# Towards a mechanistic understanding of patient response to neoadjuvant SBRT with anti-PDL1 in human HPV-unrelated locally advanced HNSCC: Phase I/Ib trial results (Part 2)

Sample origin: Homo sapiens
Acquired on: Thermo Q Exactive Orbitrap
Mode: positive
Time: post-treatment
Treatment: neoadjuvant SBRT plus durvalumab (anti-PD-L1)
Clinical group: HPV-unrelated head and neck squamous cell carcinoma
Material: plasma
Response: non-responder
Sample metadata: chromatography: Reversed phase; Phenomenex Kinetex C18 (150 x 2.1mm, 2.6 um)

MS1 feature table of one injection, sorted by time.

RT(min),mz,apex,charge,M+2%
1.52,121.023,4.7e4,-,-
1.52,125.096,4.4e4,-,-
1.52,730.747,4.3e4,-,-
1.52,101.096,4.1e4,-,-
1.52,92.070,4.1e4,-,-
1.52,187.133,2.4e4,-,-
1.52,123.117,2.3e4,-,-
1.53,292.912,1.8e5,-,-
1.53,189.066,7.7e4,-,-
1.53,703.824,6.1e4,-,-
1.53,223.080,4.8e4,-,-
1.53,222.080,4.0e4,-,-
1.53,401.994,3.6e4,-,-
1.53,199.169,3.5e4,-,-
1.53,181.122,3.3e4,-,-
1.53,193.056,3.0e4,-,-
1.53,129.091,2.8e4,-,-
1.53,717.699,3.5e5,1,-
1.53,224.076,3.2e5,-,-
1.53,252.071,2.8e5,-,-
1.53,143.930,6.7e4,-,-
1.53,293.910,6.6e4,-,-
1.53,195.138,3.1e4,-,-
1.53,572.809,2.4e4,-,-
1.54,121.084,1.3e5,-,-
1.54,342.956,5.6e4,-,-
1.54,643.734,4.3e4,-,-
1.54,77.999,2.1e4,-,-
1.54,731.704,1.3e5,1,-
1.54,143.118,9.2e4,-,-
1.54,489.883,8.9e4,-,-
1.54,149.060,6.6e4,-,-
1.54,702.749,4.3e4,-,-
1.54,365.869,4.2e4,-,-
1.54,103.054,3.9e4,-,-
1.54,620.786,2.6e4,-,-
1.54,110.060,2.2e4,-,-
1.55,722.708,1.2e5,1,-
1.55,652.733,1.2e5,-,-
1.55,655.800,8.6e4,-,-
1.55,531.922,5.2e4,-,-
1.55,209.153,3.5e4,-,-
1.55,314.962,3.2e4,-,-
1.55,773.748,3.0e4,-,-
1.56,318.956,4.4e5,1,-
1.56,376.878,1.9e5,-,-
1.56,375.878,1.4e5,-,-
1.56,103.095,8.6e4,-,-
1.56,148.039,7.9e4,-,-
1.56,160.133,4.6e4,-,-
1.56,376.962,4.4e4,-,-
1.56,227.200,4.2e4,-,-
1.56,176.128,4.1e4,-,-
1.56,253.074,3.7e4,-,-
1.56,647.797,3.7e4,-,-
1.56,139.087,3.6e4,-,-
1.56,300.946,3.6e4,-,-
1.56,403.850,3.5e4,-,-
1.56,128.118,3.2e4,-,-
1.56,185.153,3.1e4,-,-
1.56,586.804,2.9e4,-,-
1.56,115.095,2.8e4,-,-
1.56,115.039,2.2e4,-,-
1.56,754.770,2.2e4,-,-
1.56,367.892,8.4e4,-,-
1.56,642.737,5.9e4,-,-
1.56,444.851,5.3e4,-,-
1.56,317.948,4.6e4,-,-
1.56,187.050,4.6e4,-,-
1.56,381.013,3.2e4,-,-
1.57,192.053,2.8e5,-,-
1.57,377.377,2.8e5,-,-
1.57,219.040,8.1e4,-,-
1.57,638.761,4.1e4,-,-
1.57,181.033,3.9e4,-,-
1.57,272.952,3.9e4,-,-
1.57,214.003,3.6e4,-,-
1.57,188.058,3.5e4,-,-
1.57,226.073,3.4e4,-,-
1.57,125.964,3.2e4,-,-
1.57,271.226,3.1e4,-,-
1.57,130.123,3.0e4,-,-
1.57,131.049,2.8e4,-,-
1.57,148.063,2.6e4,-,-
1.57,101.079,2.0e4,-,-
1.57,487.871,1.1e5,-,-
1.57,313.426,1.0e5,-,-
1.57,643.236,8.2e4,-,-
1.57,179.093,3.8e4,-,-
1.57,519.884,3.4e4,-,-
1.57,116.966,3.3e4,-,-
1.58,99.014,3.8e4,-,-
1.58,137.060,2.1e4,-,-
1.58,251.074,3.4e4,-,-
1.58,158.081,3.2e4,-,-
1.58,197.117,2.3e4,-,-
1.59,634.811,1.1e5,-,-
1.59,673.812,4.2e4,-,-
1.59,250.075,4.0e4,-,-
1.59,139.112,3.2e4,-,-
1.59,83.049,2.8e4,-,-
1.59,183.029,2.3e4,-,-
1.59,121.966,2.3e4,-,-
1.59,172.169,2.2e4,-,-
1.59,757.727,9.0e4,-,-
1.59,293.413,3.5e4,-,-
1.59,92.070,2.8e4,-,-
1.60,78.999,2.5e4,-,-
1.60,237.221,1.9e4,-,-
1.61,234.170,3.0e4,-,-
1.61,225.080,2.5e4,-,-
1.61,106.094,5.8e4,-,-
1.61,669.701,5.3e4,-,-
1.61,584.816,3.3e4,-,-
1.61,119.081,3.1e4,-,-
1.61,126.055,3.1e4,-,-
1.61,121.023,2.9e4,-,-
1.61,125.060,2.9e4,-,-
1.62,359.903,4.7e4,-,-
1.62,376.379,2.9e4,-,-
1.62,181.086,2.5e4,-,-
1.62,155.993,4.1e4,-,-
1.62,156.102,2.6e4,-,-
1.62,223.096,2.4e4,-,-
1.63,69.070,3.5e5,1,-
1.63,220.051,4.1e4,-,-
1.63,114.066,3.2e4,-,-
1.63,715.700,2.9e4,-,-
1.63,165.091,2.4e4,-,-
1.63,672.830,2.3e4,-,-
1.63,250.147,2.2e4,-,-
1.63,125.529,3.1e4,-,-
1.63,118.977,2.9e4,-,-
1.63,314.962,2.8e4,-,-
1.63,771.769,2.5e4,-,-
1.64,313.926,4.3e4,-,-
1.64,199.169,3.5e4,-,-
1.64,381.013,3.5e4,-,-
1.64,750.693,3.4e4,-,-
1.64,658.739,3.4e4,-,-
1.64,156.966,3.4e4,-,-
1.64,101.011,2.6e4,-,-
1.64,189.980,2.5e4,-,-
1.64,213.185,2.4e4,-,-
1.64,111.080,2.4e4,-,-
1.64,195.138,2.3e4,-,-
1.65,152.071,3.1e4,-,-
1.65,185.153,3.1e4,-,-
1.65,183.138,2.6e4,-,-
1.65,135.117,2.5e4,-,-
1.66,240.055,2.3e4,-,-
1.66,128.107,9.7e4,-,-
1.66,122.534,3.6e4,-,-
1.66,132.035,3.3e4,-,-
1.66,163.965,3.1e4,-,-
1.66,249.040,2.5e4,-,-
1.66,699.864,2.5e4,-,-
1.66,250.038,2.3e4,-,-
1.66,97.065,2.3e4,-,-
1.67,245.034,5.8e4,-,-
1.67,248.042,5.5e4,-,-
1.67,207.016,3.9e4,-,-
1.67,97.514,3.7e4,-,-
1.67,127.086,2.5e4,-,-
1.67,139.002,3.6e4,-,-
1.67,828.784,3.1e4,-,-
1.67,240.987,3.1e4,-,-
1.67,134.928,2.9e4,-,-
1.67,208.014,2.6e4,-,-
1.67,281.922,2.5e4,-,-
1.68,119.957,2.5e4,-,-
1.69,194.117,3.2e5,-,-
1.69,129.018,7.3e4,-,-
1.69,112.519,1.2e5,-,-
1.69,125.071,7.4e4,-,-
1.69,124.039,3.6e4,-,-
1.69,204.967,3.3e4,-,-
1.70,88.112,1.2e5,-,-
1.70,129.102,1.0e5,-,-
1.70,215.128,9.8e4,-,-
1.70,227.982,9.5e4,-,-
1.70,749.697,4.5e4,-,-
1.70,199.988,4.2e5,-,-
1.70,122.096,3.8e5,-,-
1.70,169.977,1.5e5,-,-
1.70,151.096,1.3e5,-,-
1.70,247.166,1.2e5,-,-
1.70,377.876,1.0e5,-,-
1.70,290.978,7.6e4,-,-
1.70,208.133,6.9e4,-,-
1.70,233.138,5.9e4,-,-
1.70,747.698,5.6e4,-,-
1.70,127.039,4.5e4,-,-
1.70,159.084,3.0e4,-,-
1.70,78.999,2.7e4,-,-
1.71,521.901,1.5e5,-,-
1.71,220.118,7.6e4,-,-
1.71,213.098,5.4e4,-,-
1.71,759.726,3.7e4,-,-
1.71,687.864,2.7e4,-,-
